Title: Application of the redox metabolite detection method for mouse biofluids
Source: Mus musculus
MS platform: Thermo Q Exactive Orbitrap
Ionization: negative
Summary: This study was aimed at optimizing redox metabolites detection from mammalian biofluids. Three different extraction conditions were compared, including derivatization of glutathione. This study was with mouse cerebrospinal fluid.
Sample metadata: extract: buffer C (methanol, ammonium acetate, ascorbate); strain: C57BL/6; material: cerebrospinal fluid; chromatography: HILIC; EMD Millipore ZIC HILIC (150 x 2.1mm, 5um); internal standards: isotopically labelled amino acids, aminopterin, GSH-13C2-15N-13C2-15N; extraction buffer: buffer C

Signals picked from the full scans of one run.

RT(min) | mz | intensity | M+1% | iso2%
19.04 | 350.870 | 3.3e4 | - | -
19.04 | 288.886 | 2.5e4 | - | -
19.04 | 606.780 | 2.4e4 | - | -
19.04 | 223.076 | 2.4e4 | - | -
19.04 | 169.098 | 1.7e4 | - | -
19.07 | 397.860 | 8.0e4 | - | -
19.07 | 434.843 | 6.9e4 | - | -
19.07 | 391.867 | 3.4e4 | - | -
19.07 | 472.834 | 3.1e4 | - | -
19.07 | 340.909 | 2.7e4 | - | -
19.07 | 322.893 | 2.7e4 | - | -
19.07 | 389.871 | 2.6e4 | - | -
19.07 | 594.794 | 2.5e4 | - | -
19.07 | 134.047 | 2.5e4 | - | -
19.07 | 338.884 | 2.5e4 | - | -
19.07 | 558.803 | 2.3e4 | - | -
19.07 | 358.881 | 2.0e4 | - | -
19.07 | 388.865 | 1.8e4 | - | -
19.07 | 123.009 | 1.7e4 | - | -
19.07 | 212.075 | 1.7e4 | - | -
19.07 | 166.044 | 1.7e4 | - | -
19.09 | 344.877 | 1.0e5 | - | -
19.09 | 291.895 | 8.9e4 | - | -
19.09 | 500.815 | 4.2e4 | - | -
19.09 | 416.842 | 4.1e4 | - | -
19.09 | 424.853 | 2.7e4 | - | -
19.09 | 530.817 | 2.4e4 | - | -
19.09 | 540.807 | 2.0e4 | - | -
19.09 | 108.045 | 1.9e4 | - | -
19.09 | 280.942 | 1.7e4 | - | -
19.09 | 280.207 | 1.7e4 | - | -
19.09 | 368.872 | 1.7e4 | - | -
19.09 | 258.909 | 1.7e4 | - | -
19.11 | 409.867 | 3.2e4 | - | -
19.11 | 456.835 | 2.6e4 | - | -
19.11 | 406.881 | 2.1e4 | - | -
19.12 | 120.972 | 1.4e5 | - | -
19.12 | 364.874 | 9.5e4 | - | -
19.12 | 311.891 | 7.1e4 | - | -
19.12 | 372.894 | 6.5e4 | - | -
19.12 | 450.842 | 6.3e4 | - | -
19.12 | 417.855 | 5.3e4 | - | -
19.12 | 478.858 | 5.3e4 | - | -
19.12 | 576.803 | 4.8e4 | - | -
19.12 | 629.786 | 4.3e4 | - | -
19.12 | 384.876 | 4.1e4 | - | -
19.12 | 350.892 | 3.7e4 | - | -
19.12 | 336.889 | 3.1e4 | - | -
19.12 | 418.866 | 3.1e4 | - | -
19.12 | 408.857 | 2.9e4 | - | -
19.12 | 419.867 | 2.9e4 | - | -
19.12 | 165.997 | 2.9e4 | - | -
19.12 | 228.205 | 2.9e4 | - | -
19.12 | 403.875 | 2.8e4 | - | -
19.12 | 456.857 | 2.4e4 | - | -
19.12 | 375.870 | 2.2e4 | - | -
19.12 | 458.858 | 2.0e4 | - | -
19.12 | 373.885 | 2.0e4 | - | -
19.12 | 584.823 | 2.0e4 | - | -
19.12 | 125.097 | 2.0e4 | - | -
19.12 | 514.824 | 1.9e4 | - | -
19.12 | 265.164 | 1.8e4 | - | -
19.12 | 267.233 | 1.8e4 | - | -
19.12 | 528.822 | 1.8e4 | - | -
19.12 | 464.845 | 1.7e4 | - | -
19.14 | 306.922 | 7.2e4 | - | -
19.14 | 412.886 | 4.4e4 | - | -
19.14 | 356.885 | 4.0e4 | - | -
19.14 | 503.823 | 4.2e4 | - | -
19.14 | 523.820 | 3.9e4 | - | -
19.14 | 112.040 | 3.6e4 | - | -
19.14 | 355.873 | 2.5e4 | - | -
19.14 | 112.999 | 2.3e4 | - | -
19.14 | 153.092 | 2.2e4 | - | -
19.14 | 470.838 | 2.1e4 | - | -
19.14 | 351.890 | 1.8e4 | - | -
19.14 | 524.830 | 1.8e4 | - | -
19.17 | 556.807 | 4.6e4 | - | -
19.17 | 609.790 | 4.6e4 | - | -
19.17 | 548.817 | 3.6e4 | - | -
19.17 | 662.772 | 2.8e4 | - | -
19.17 | 601.800 | 2.6e4 | - | -
19.17 | 167.038 | 2.5e4 | - | -
19.17 | 866.719 | 2.3e4 | - | -
19.17 | 149.061 | 2.2e4 | - | -
19.17 | 518.850 | 2.0e4 | - | -
19.17 | 105.056 | 2.0e4 | - | -
19.17 | 651.794 | 2.0e4 | - | -
19.17 | 345.379 | 1.8e4 | - | -
19.17 | 673.770 | 1.7e4 | - | -
19.19 | 439.863 | 5.8e4 | - | -
19.19 | 438.865 | 3.4e4 | - | -
19.19 | 96.977 | 6.1e4 | - | -
19.19 | 386.881 | 6.0e4 | - | -
19.19 | 93.019 | 4.1e4 | - | -
19.19 | 578.815 | 3.8e4 | - | -
19.19 | 568.814 | 3.3e4 | - | -
19.19 | 841.720 | 2.6e4 | - | -
19.19 | 370.889 | 2.5e4 | - | -
19.19 | 768.740 | 2.4e4 | - | -
